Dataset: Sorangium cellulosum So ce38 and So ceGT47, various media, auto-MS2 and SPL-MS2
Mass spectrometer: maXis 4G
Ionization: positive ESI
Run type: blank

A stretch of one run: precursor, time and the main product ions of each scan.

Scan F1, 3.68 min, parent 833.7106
255.0658 100
256.0686 18
257.0708 2
417.1169 17
418.1205 4

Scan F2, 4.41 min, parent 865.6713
271.0610 100
272.0638 16
273.0655 2
433.1122 14
434.1150 4

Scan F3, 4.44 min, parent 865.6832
271.0608 100
272.0633 17
273.0657 3
433.1116 16
434.1147 4

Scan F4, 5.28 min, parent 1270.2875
163.0606 9
259.0799 7
295.1010 18
303.0717 6
321.0815 20
325.1129 14
339.0916 19
381.3122 7
421.3454 48
422.3482 20
423.3590 7
439.3557 100
440.3592 34
441.3618 9
457.3670 49
458.3690 18
501.1441 7
553.3889 9
571.3979 10
589.4089 8
597.3779 9
598.3810 5
615.3862 13
616.3920 6
633.3983 12
634.4005 5
651.4077 7
747.4299 5

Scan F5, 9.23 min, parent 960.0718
163.0606 5
177.0401 5
177.1624 5
201.1655 8
203.1806 16
217.1940 8
219.1746 6
221.1908 8
233.1901 10
241.0707 6
247.2044 7
275.2341 5
303.0713 5
315.2673 8
321.0810 8
339.0904 5
365.3178 6
405.3512 14
423.3613 100
424.3657 30
425.3717 6
441.3716 82
442.3758 38
443.3766 4
581.3831 7
599.3928 9
600.3948 11
617.4055 4

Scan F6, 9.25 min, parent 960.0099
163.0605 5
201.1633 4
203.1799 8
217.1951 8
219.1746 4
221.1901 10
227.1794 5
229.1956 4
233.1910 9
234.1923 5
245.1909 5
247.2057 11
315.2679 7
321.0819 10
339.0880 6
383.3313 7
405.3499 13
423.3615 100
424.3640 29
425.3680 5
441.3712 96
442.3745 35
443.3769 6
581.3810 5
582.3860 5
599.3918 18
600.3970 8
617.4030 4

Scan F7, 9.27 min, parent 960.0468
159.0301 5
163.0594 12
191.1793 9
205.1590 5
205.1931 6
207.1743 11
217.1565 5
217.1948 7
221.1912 12
247.2061 14
255.2104 6
285.0634 6
301.2554 9
313.2495 7
315.2689 12
321.0808 14
325.1108 5
339.0959 8
383.3280 10
384.3305 9
405.3508 10
406.3498 9
423.3610 100
424.3643 29
441.3711 95
442.3735 42
599.3921 20
600.3889 7

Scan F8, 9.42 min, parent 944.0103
189.1638 3
191.1800 3
201.1639 4
203.1799 11
207.1746 5
215.1797 4
217.1954 9
219.1743 6
221.1897 10
229.1947 4
233.1906 8
247.2059 8
261.2214 4
305.0863 9
309.1176 4
315.2673 7
323.0963 4
383.3305 7
405.3503 13
406.3539 5
423.3619 91
424.3642 32
425.3685 5
441.3721 100
442.3753 29
443.3780 5
599.3928 13
600.3964 5

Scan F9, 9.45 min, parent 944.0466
203.1801 9
205.1593 4
207.1751 4
215.1801 3
217.1955 9
219.1749 6
221.1904 7
229.1957 4
233.1904 6
245.1907 4
247.2064 8
261.2212 3
305.0864 7
309.1176 5
315.2678 5
365.3187 3
383.3302 6
405.3508 11
406.3537 3
423.3620 100
424.3650 34
425.3678 5
441.3725 90
442.3754 33
443.3787 5
581.3821 3
599.3930 14
600.3958 6

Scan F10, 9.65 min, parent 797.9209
159.0300 7
163.0604 8
177.0395 5
203.1799 11
205.1583 7
207.1733 6
215.1809 6
217.1955 13
219.1739 9
221.1893 18
229.1954 6
233.1905 13
245.1907 7
247.2066 9
261.2224 5
315.2683 7
365.3170 8
383.3285 10
405.3508 20
406.3532 8
411.3575 5
423.3606 90
424.3643 30
441.3718 100
442.3738 28
443.3758 9
599.3947 12
600.3947 7

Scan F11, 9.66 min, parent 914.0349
189.1642 5
201.1641 6
203.1805 12
215.1799 6
217.1958 10
219.1761 7
221.1902 7
233.1904 12
243.0858 6
243.2097 4
247.2058 9
273.2213 5
279.1085 6
305.0860 8
315.2673 8
323.0988 5
383.3301 8
405.3498 14
406.3531 5
423.3615 83
424.3644 29
425.3685 6
441.3716 100
442.3747 33
443.3773 7
581.3830 6
599.3911 15
600.3972 5

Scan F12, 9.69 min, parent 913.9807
203.1796 9
207.1749 5
215.1800 5
217.1950 7
219.1747 6
221.1903 8
225.0765 6
229.1952 4
233.1907 8
243.0870 4
247.2065 7
261.0977 5
279.1073 8
287.0764 4
305.0863 7
315.2678 5
323.0966 4
383.3302 7
405.3499 11
406.3540 4
423.3617 83
424.3643 27
425.3677 5
441.3723 100
442.3749 29
443.3781 6
599.3931 13
600.3959 6

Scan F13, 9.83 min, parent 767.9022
175.1500 6
190.1667 5
191.1785 7
201.1635 11
203.1801 27
215.1814 11
217.1943 17
219.1754 10
221.1893 17
229.1962 6
231.1747 6
233.1892 9
247.2048 11
255.0497 7
255.2123 7
257.2244 6
273.2211 5
275.2372 6
315.2653 13
365.3133 6
383.3287 13
405.3508 17
411.3621 9
423.3604 100
424.3654 39
441.3720 71
442.3744 19
599.3939 12

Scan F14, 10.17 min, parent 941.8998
203.1777 3
215.1799 5
216.1819 4
217.1929 4
219.1740 8
231.1768 4
233.1923 8
245.1905 12
255.0899 5
271.2069 6
273.2199 5
285.2240 4
287.0742 5
299.2405 5
313.2535 6
381.3127 5
409.3430 5
421.3455 32
422.3473 12
423.3530 8
439.3557 100
440.3596 30
441.3680 6
597.3702 7
598.3825 5

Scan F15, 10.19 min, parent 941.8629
163.0583 5
203.1783 5
205.1608 5
207.1735 7
215.1774 6
217.1934 5
219.1777 5
245.1878 11
273.1053 5
273.2224 11
285.2207 10
287.0739 6
287.2348 4
288.2470 5
323.0923 7
381.3136 8
382.3141 9
403.3369 5
409.3503 5
421.3462 47
422.3482 9
423.3522 8
439.3564 100
440.3580 33
441.3643 7
597.3755 8

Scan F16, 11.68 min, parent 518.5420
184.0738 100
185.0770 7
258.1122 12
335.2592 5
441.2392 9
500.3092 8
501.3176 8

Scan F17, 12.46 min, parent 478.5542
173.0214 5
194.1549 5
216.0660 4
263.2385 5
306.2792 31
307.2831 11
319.2621 4
337.2723 100
338.2769 14

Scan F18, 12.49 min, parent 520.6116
166.0640 3
184.0737 100
185.0764 5
258.1089 12
337.2735 11
338.2757 3
502.3281 11
503.3265 3

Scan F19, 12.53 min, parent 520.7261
184.0741 100
185.0771 7
258.1104 10
337.2730 9
338.2770 2
443.2544 2
502.3278 11
503.3323 3

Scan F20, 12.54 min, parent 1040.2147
184.0735 7
502.3288 4
520.3390 100
521.3417 28
522.3433 6

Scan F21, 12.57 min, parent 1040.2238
184.0740 8
502.3279 7
520.3367 100
521.3415 29
522.3453 10
623.4230 5

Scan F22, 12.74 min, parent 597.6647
173.0215 4
261.0374 10
263.2377 7
264.2392 2
317.0639 3
319.2615 3
335.0717 10
337.2735 100
338.2766 29
339.2769 4

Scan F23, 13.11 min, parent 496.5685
184.0733 100
185.0766 5
258.1106 7
259.1115 4
313.2742 13
314.2791 3
478.3279 6

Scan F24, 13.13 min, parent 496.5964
166.0634 3
181.0256 2
184.0737 100
185.0769 10
258.1093 8
259.1103 2
313.2733 13
314.2771 3
419.2562 4
478.3260 8
479.3307 4

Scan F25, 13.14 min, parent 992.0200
184.0731 18
478.3238 4
496.3380 100
497.3420 21
498.3439 10

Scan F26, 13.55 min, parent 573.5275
184.0735 3
239.2373 4
261.0379 10
313.2733 100
314.2770 19
317.0671 4
335.0730 6
393.2343 3

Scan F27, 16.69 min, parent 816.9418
184.0737 100
185.0767 6
814.5537 4

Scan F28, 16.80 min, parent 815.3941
184.0738 100
185.0776 5
796.5510 5

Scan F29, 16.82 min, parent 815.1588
184.0733 100
185.0752 4

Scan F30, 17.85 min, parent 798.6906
184.0736 100
185.0764 3
186.0775 2
518.3203 3
780.5530 27
781.5560 10
782.5621 4
796.5460 7

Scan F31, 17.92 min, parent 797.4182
184.0737 100
185.0754 3
780.5507 10
781.5504 4

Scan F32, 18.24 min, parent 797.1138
184.0738 100
185.0781 9
534.3164 4

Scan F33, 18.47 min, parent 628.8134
153.1288 5
171.1391 6
252.2316 9
270.2425 100
271.2450 22
288.2519 11
289.2596 8

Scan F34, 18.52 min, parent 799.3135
184.0734 100
185.0759 9
502.3262 2
536.3373 2
782.5646 4
783.5677 6

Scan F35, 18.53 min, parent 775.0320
184.0735 100
185.0760 8
270.2379 4
756.5527 25
757.5566 13
758.5549 6

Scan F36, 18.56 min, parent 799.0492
184.0740 100
185.0771 7
782.5692 2

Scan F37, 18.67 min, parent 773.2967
184.0739 100
185.0776 9
270.2387 4
756.5547 4

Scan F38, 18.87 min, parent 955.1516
243.2130 8
259.2050 7
261.2190 23
315.2289 5
333.2404 16
335.2578 100
336.2606 28
337.2746 11
595.4699 21
613.4783 19
614.4879 9
615.4896 7

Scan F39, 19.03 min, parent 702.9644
207.0334 9
223.0639 27
224.0636 7
266.9971 17
281.0497 36
282.0533 12
285.0103 16
297.0824 10
298.0838 6
299.0623 23
300.0584 13
341.0167 16
342.0179 13
355.0688 100
356.0688 31
357.0667 24
358.0688 6
359.0273 27
360.0275 6
361.0246 6
371.1019 30
372.1010 13
373.0955 5
374.0958 7
429.0870 37
430.0847 13
431.0862 7
445.1164 5

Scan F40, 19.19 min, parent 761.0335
184.0732 100
185.0757 11

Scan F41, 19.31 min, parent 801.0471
184.0736 100
185.0788 5
798.5399 4

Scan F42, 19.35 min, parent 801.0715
184.0736 100
185.0768 6
186.0790 3
798.5517 3

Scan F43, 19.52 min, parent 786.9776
184.0739 100
185.0771 10
186.0781 3
783.5593 3

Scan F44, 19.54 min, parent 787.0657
184.0737 100
185.0777 17
186.0779 3

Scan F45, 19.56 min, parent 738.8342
261.2179 8
263.2364 9
304.2648 6
335.2575 11
337.2741 6
597.4867 100
598.4901 44
599.4918 8

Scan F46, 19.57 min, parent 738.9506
261.2206 5
263.2391 6
264.2409 6
304.2619 13
335.2610 6
337.2727 9
597.4854 100
598.4883 44
599.4933 22

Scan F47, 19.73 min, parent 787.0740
184.0735 100
185.0778 8
229.1953 3
524.3635 3

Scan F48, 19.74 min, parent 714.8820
233.2269 5
245.2271 4
250.2531 13
262.2529 100
263.2552 15
272.2592 14
280.2650 16
281.2668 7
504.4773 7
516.4787 28
517.4819 10
534.4866 9
535.4894 4
577.5133 9
696.5350 9
697.5439 7

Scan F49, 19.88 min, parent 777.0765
223.0638 28
225.0612 6
266.9973 13
281.0496 36
282.0509 7
283.0445 5
285.0098 8
286.0101 7
297.0812 17
299.0610 22
300.0615 9
341.0175 19
343.0140 9
355.0689 100
356.0692 43
357.0682 17
358.0670 6
359.0260 15
360.0295 7
371.0997 41
372.1027 15
373.0989 8
429.0864 24
430.0898 8
431.0828 6
445.1177 13
446.1166 8
503.1040 7

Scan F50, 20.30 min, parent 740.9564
221.1911 2
245.2279 7
263.2368 13
264.2413 4
306.2798 12
307.2816 3
337.2744 9
338.2763 3
460.2798 2
478.2904 2
599.5016 100
600.5054 49
601.5090 10
603.5350 3

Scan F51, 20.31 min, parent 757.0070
184.0734 100
185.0764 5

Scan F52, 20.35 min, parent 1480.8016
599.5019 100
600.5060 47
601.5084 7
602.5110 5
663.4503 8
740.5208 96
741.5231 57
742.5186 15
743.5254 5

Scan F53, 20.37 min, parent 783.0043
184.0735 100
185.0762 7
520.3404 2

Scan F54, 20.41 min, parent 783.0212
184.0737 100
185.0773 8
